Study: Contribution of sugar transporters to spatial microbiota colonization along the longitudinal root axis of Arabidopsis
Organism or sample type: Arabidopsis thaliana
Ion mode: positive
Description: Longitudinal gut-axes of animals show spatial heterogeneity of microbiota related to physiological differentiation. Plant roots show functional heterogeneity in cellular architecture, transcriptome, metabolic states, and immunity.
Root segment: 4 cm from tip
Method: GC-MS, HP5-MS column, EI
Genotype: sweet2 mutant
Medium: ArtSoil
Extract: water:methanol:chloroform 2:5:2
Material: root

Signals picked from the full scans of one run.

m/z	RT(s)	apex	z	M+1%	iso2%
163.0	307	2.6e4	1	19	13
176.1	308	1.7e5	1	17	11
146.1	308	1.0e5	-	-	-
86.0	308	2.4e4	-	-	-
191.1	308	2.0e4	-	-	-
89.0	308	9.6e3	-	-	-
133.0	308	1.4e4	-	-	-
88.0	308	1.0e4	-	-	-
151.0	308	2.1e5	1	14	8
131.0	308	4.8e4	-	-	-
258.0	308	4.7e4	1	18	10
204.1	308	4.5e4	1	19	10
110.0	308	3.6e4	1	13	-
66.0	308	3.1e4	-	-	-
135.0	308	2.0e4	-	-	-
192.0	308	1.7e4	-	-	-
162.0	308	1.3e4	-	-	-
138.0	308	1.2e4	-	-	-
94.6	308	1.2e4	-	-	-
137.0	308	1.2e4	-	-	-
166.0	308	1.1e4	1	13	7
171.1	309	3.9e5	1	18	8
186.1	309	2.5e4	1	19	8
155.0	309	1.6e4	-	-	-
64.0	309	1.2e4	-	-	-
117.0	315	9.5e3	-	-	-
191.0	315	1.4e4	1	19	14
117.0	315	9.5e3	-	-	-
204.1	318	1.4e4	1	20	11
159.0	319	9.9e3	-	-	-
118.0	319	1.8e4	-	-	-
184.0	319	3.9e5	1	11	5
77.0	319	3.0e5	-	-	-
134.0	319	2.9e5	1	11	5
214.0	319	2.1e5	1	11	4
229.1	319	8.1e4	1	13	5
103.0	319	6.4e4	1	15	-
143.0	319	5.0e4	1	10	6
140.0	319	3.6e4	1	8	-
120.0	319	2.8e4	1	14	5
91.0	319	1.4e4	-	-	-
90.0	319	1.2e4	-	-	-
73.1	321	3.4e5	1	10	-
200.1	321	3.0e5	1	12	4
108.0	321	3.9e4	1	10	-
89.0	321	3.7e4	-	-	-
199.0	321	2.9e4	-	-	-
88.0	321	2.5e4	-	-	-
80.0	321	2.3e4	-	-	-
81.0	321	1.4e4	-	-	-
119.0	321	1.3e4	-	-	-
157.0	321	1.2e4	1	10	-
104.0	321	1.0e4	-	-	-
191.1	323	5.3e4	1	18	9
103.0	323	3.4e4	-	-	-
133.0	323	1.5e4	-	-	-
281.0	324	8.5e4	1	29	18
207.0	324	1.2e4	1	21	13
221.1	324	1.1e5	1	23	12
263.1	324	2.8e4	1	25	-
265.0	324	1.2e4	1	25	21
205.0	324	1.1e4	-	-	-
126.0	326	2.9e4	-	-	-
216.0	326	2.5e4	1	12	5
93.0	326	1.4e4	1	11	-
61.0	326	1.1e4	-	-	-
132.1	328	2.3e4	-	-	-
71.1	331	3.5e4	-	-	-
85.1	331	3.0e4	-	-	-
70.1	331	1.3e4	-	-	-
84.1	331	1.0e4	-	-	-
99.1	331	9.4e3	-	-	-
142.2	331	9.6e3	-	-	-
155.0	331	2.0e4	1	16	7
81.0	331	1.5e4	1	11	-
117.0	332	1.0e4	-	-	-
113.1	334	3.5e4	1	11	-
281.0	338	3.0e4	1	32	21
85.1	340	1.9e4	-	-	-
71.1	345	4.4e4	-	-	-
70.1	345	1.6e4	-	-	-
113.1	345	1.3e4	1	13	-
102.1	349	3.0e4	-	-	-
131.1	352	5.4e4	1	14	-
152.0	356	1.7e5	1	13	5
167.0	356	2.3e4	1	18	5
166.0	356	2.6e4	-	-	-
207.0	358	2.0e5	1	21	12
295.1	358	6.1e4	1	30	19
191.0	358	1.1e4	1	20	-
151.1	368	1.1e4	1	14	7
71.1	368	6.4e4	-	-	-
85.1	368	4.9e4	-	-	-
70.1	368	1.7e4	-	-	-
84.1	368	1.7e4	-	-	-
113.1	368	1.3e4	1	12	-
207.0	370	3.3e5	1	20	13
73.1	370	1.7e5	1	10	-
295.1	370	9.6e4	1	31	17
191.0	370	1.8e4	1	19	-
279.1	370	1.2e4	-	-	-
184.0	370	4.6e4	1	11	5
110.0	370	1.7e4	-	-	-
199.0	370	5.7e4	1	12	5
71.1	372	2.2e4	-	-	-
85.1	372	1.9e4	-	-	-
117.1	372	1.3e5	1	13	6
191.1	372	3.6e4	-	-	-
66.0	372	1.8e4	-	-	-
133.0	372	1.3e4	-	-	-
192.1	372	9.4e3	-	-	-
190.1	373	3.5e4	-	-	-
219.1	373	1.3e4	1	21	12
173.1	378	2.7e4	1	14	6
117.0	378	1.3e4	-	-	-
177.1	382	2.1e4	1	17	10
205.1	382	1.8e4	1	18	-
133.0	382	1.2e4	-	-	-
201.1	387	1.0e4	1	15	7
170.0	391	9.2e3	1	14	8
154.0	394	2.0e4	1	17	-
201.1	397	5.0e4	1	17	5
83.1	397	1.5e4	-	-	-
117.0	397	9.9e3	-	-	-
70.1	398	1.1e4	-	-	-
71.1	398	3.5e4	-	-	-
85.1	398	2.2e4	-	-	-
244.0	400	9.3e3	1	17	15
103.0	400	4.4e4	1	13	14
187.1	401	6.3e4	1	16	5
116.1	401	7.8e4	1	15	7
71.1	402	1.3e4	-	-	-
102.1	412	2.0e4	-	-	-
97.1	412	3.4e4	1	12	6
96.1	412	1.2e4	-	-	-
169.1	412	4.0e4	1	12	-
154.1	412	3.5e4	-	-	-
83.1	412	3.4e4	1	11	-
87.0	412	1.8e4	-	-	-
139.1	412	1.5e4	-	-	-
126.0	412	1.4e4	-	-	-
82.1	412	1.4e4	-	-	-
124.1	412	9.7e3	1	16	-
281.0	415	1.7e4	1	29	20
228.0	415	2.3e4	1	14	5
110.0	415	1.1e4	-	-	-
87.1	416	1.9e4	-	-	-
169.1	416	3.8e4	1	13	-
154.1	416	3.6e4	1	11	-
83.1	416	3.6e4	-	-	-
97.1	416	3.2e4	1	14	-
139.1	416	1.5e4	-	-	-
126.1	416	1.5e4	-	-	-
82.1	416	1.3e4	-	-	-
124.1	416	1.2e4	1	11	-
96.1	416	1.1e4	-	-	-
251.1	418	1.1e4	-	-	-
84.1	419	6.9e4	1	10	-
265.1	419	5.4e4	1	17	7
226.1	419	3.9e4	1	14	5
183.1	419	3.5e4	-	-	-
211.1	419	1.8e4	-	-	-
142.1	419	1.8e4	-	-	-
152.0	424	5.5e4	1	14	5
167.0	424	2.0e4	1	16	6
147.1	427	3.7e6	1	17	8
73.1	427	2.0e6	1	10	11
133.0	427	1.2e6	1	16	8
220.1	427	9.7e5	1	19	9
235.1	427	9.5e5	1	20	9
146.1	427	5.2e5	-	-	-
160.0	427	3.2e5	1	15	25
86.0	427	2.8e5	1	14	16
72.1	427	2.3e5	-	-	-
100.0	427	2.2e5	1	12	22
131.0	427	2.2e5	-	-	-
89.0	427	2.1e5	1	9	5
103.0	427	1.8e5	1	13	14
205.1	427	1.6e5	1	19	9
190.1	427	1.5e5	1	19	9
174.0	427	1.0e5	-	-	-
117.0	427	7.7e4	-	-	-
132.0	427	7.6e4	-	-	-
119.0	427	6.6e4	1	15	7
163.0	427	6.4e4	1	21	9
70.0	427	4.9e4	-	-	-
130.0	427	4.1e4	-	-	-
115.0	427	3.6e4	-	-	-
66.0	427	3.2e4	-	-	-
118.0	427	3.0e4	-	-	-
116.0	427	2.5e4	-	-	-
175.0	427	2.4e4	-	-	-
61.0	427	2.1e4	1	6	-
144.0	427	2.0e4	-	-	-
71.1	427	1.9e4	-	-	-
188.0	427	1.6e4	-	-	-
176.0	427	1.5e4	-	-	-
158.0	427	1.5e4	-	-	-
85.1	427	1.1e4	-	-	-
99.1	427	1.0e4	-	-	-
